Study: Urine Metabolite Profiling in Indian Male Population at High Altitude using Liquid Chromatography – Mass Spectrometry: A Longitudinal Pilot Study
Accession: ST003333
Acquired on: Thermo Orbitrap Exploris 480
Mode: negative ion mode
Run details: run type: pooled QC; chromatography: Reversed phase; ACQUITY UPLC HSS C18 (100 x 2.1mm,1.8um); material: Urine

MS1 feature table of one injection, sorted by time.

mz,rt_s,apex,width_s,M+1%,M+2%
197.0215,54,5.1e6,5,-,-
126.9048,54,4.6e6,9,-,-
216.9182,54,4.4e6,8,-,-
201.0343,54,4.1e6,7,-,-
204.0329,54,4.0e6,5,-,-
155.0094,54,3.8e6,5,-,-
190.0174,54,3.7e6,8,-,-
243.0172,54,3.0e6,12,-,-
632.2023,54,2.8e6,9,-,-
252.0175,54,2.7e6,6,-,-
199.0186,54,2.4e6,4,-,-
167.0015,54,2.2e6,4,-,-
187.0719,55,1.7e7,4,-,-
122.0245,55,1.6e7,6,-,-
194.9363,55,4.7e6,9,-,-
187.1082,55,4.5e6,5,-,-
168.9807,55,4.1e6,4,-,-
168.0132,55,2.6e6,7,-,-
139.0067,55,2.3e6,4,-,-
130.9983,56,1.0e7,5,-,-
601.1264,56,8.9e6,5,-,-
365.0758,56,6.9e6,4,-,-
430.9167,56,4.7e6,5,-,-
326.9419,56,4.7e6,5,-,-
232.8825,56,4.1e6,9,-,-
336.8577,56,3.8e6,7,-,-
138.9703,56,3.6e6,4,-,-
388.0543,56,3.0e6,5,-,-
136.9911,56,2.5e6,8,-,-
405.0272,57,1.8e7,6,16,-
411.0483,57,5.1e6,4,-,-
421.0012,57,3.8e6,5,-,-
175.0718,57,3.2e6,4,-,-
524.9758,57,2.7e6,4,-,-
124.0071,58,1.3e7,5,-,-
226.3879,58,6.4e6,7,-,-
254.0331,58,4.0e6,7,-,-
436.9984,58,3.9e6,5,-,-
339.0313,58,3.7e6,6,-,-
155.0015,58,3.5e6,5,-,-
321.9898,58,3.2e6,4,-,-
763.1793,58,3.2e6,5,-,-
262.0382,58,2.7e6,5,-,-
383.0454,58,2.4e6,4,-,-
398.0417,58,2.4e6,6,-,-
153.0301,58,9.4e6,6,-,-
160.0608,58,5.3e6,4,-,-
343.9715,58,3.8e6,4,-,-
208.9754,58,3.3e6,5,-,-
283.0507,58,3.2e6,4,-,-
196.9226,58,3.0e6,7,-,-
218.9045,58,2.8e6,7,-,-
241.9755,58,2.6e6,4,-,-
173.0562,59,1.4e7,4,-,-
387.0338,59,1.3e7,5,-,-
245.0770,59,1.2e7,6,-,-
281.0536,59,1.1e7,5,-,-
289.0668,59,9.0e6,5,-,-
271.0563,59,7.8e6,5,-,-
453.0011,59,6.2e6,4,-,-
343.0440,59,6.1e6,4,-,-
341.0378,59,5.8e6,5,-,-
467.0894,59,4.8e6,4,-,-
565.0566,59,4.1e6,4,-,-
156.0298,59,3.7e6,7,-,-
374.1191,59,3.6e6,3,-,-
226.3906,59,3.3e6,19,-,-
291.0825,59,2.2e6,5,-,-
197.0674,60,1.7e7,8,9,-
159.0294,60,1.3e7,5,-,-
235.0386,60,1.0e7,6,-,-
130.0507,60,7.1e6,6,-,-
111.0198,60,6.6e6,4,-,-
217.0823,60,4.2e6,6,-,-
351.0557,60,4.2e6,5,-,-
137.0353,60,3.0e6,12,-,-
115.0399,60,2.7e6,10,-,-
363.0103,60,2.3e6,7,-,-
256.0930,60,2.2e6,4,-,-
177.0399,61,1.2e7,10,7,-
152.9859,61,1.1e7,5,-,-
204.0871,61,6.6e6,6,-,-
278.0873,61,5.0e6,4,-,-
317.0505,61,4.0e6,7,-,-
189.0395,61,4.0e6,3,-,-
217.0347,61,3.4e6,6,-,-
186.0878,61,3.1e6,4,-,-
245.0294,61,3.0e6,6,-,-
523.0620,61,2.8e6,4,-,-
337.0766,61,2.8e6,13,-,-
359.0468,61,2.6e6,11,-,-
264.9967,61,2.6e6,4,-,-
376.0544,61,2.2e6,4,-,-
286.9694,62,1.3e7,7,-,-
188.0558,62,1.3e7,4,17,-
145.0139,62,1.1e7,6,-,-
116.0351,62,9.3e6,7,-,-
357.0300,62,4.3e6,7,-,-
204.0507,62,4.2e6,6,-,-
259.0563,62,3.3e6,6,-,-
